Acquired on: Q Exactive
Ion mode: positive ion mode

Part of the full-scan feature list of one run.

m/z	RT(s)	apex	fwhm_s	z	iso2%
298.096	178	1.5e5	35	-	-
246.170	178	1.4e5	33	-	-
139.050	178	1.4e5	117	-	-
176.056	178	1.2e5	70	-	-
542.153	178	1.1e5	18	-	-
183.113	178	1.0e5	35	-	-
537.185	178	1.0e5	18	-	-
248.113	178	1.0e5	50	-	-
255.170	178	9.9e4	24	-	-
367.134	178	9.9e4	44	-	-
469.073	178	9.2e4	18	-	-
328.050	178	8.9e4	15	-	-
290.069	178	8.9e4	33	-	-
207.069	178	8.7e4	33	-	-
142.123	178	8.7e4	33	-	-
244.022	178	8.6e4	24	-	-
437.121	178	8.4e4	23	-	-
565.166	178	8.3e4	73	-	-
264.119	178	7.8e4	12	-	-
284.294	178	6.7e4	15	-	-
185.128	178	6.6e4	24	-	-
402.357	178	6.4e4	26	-	-
610.176	178	6.3e4	49	-	-
113.035	178	5.8e4	30	-	-
453.104	178	5.6e4	29	-	-
368.058	178	5.6e4	11	-	-
219.050	178	5.4e4	6	-	-
213.087	178	5.2e4	34	-	-
799.637	178	5.0e4	11	-	-
172.097	178	4.8e4	34	-	-
240.143	178	4.5e4	15	-	-
99.055	178	4.5e4	14	-	-
246.097	179	2.0e5	50	-	-
160.061	179	1.2e5	54	-	-
188.128	179	1.0e5	39	-	-
228.087	179	9.9e4	44	-	-
74.060	179	6.0e4	36	-	-
95.060	179	4.7e4	11	-	-
191.066	181	6.4e4	29	-	-
155.118	181	5.8e4	32	-	-
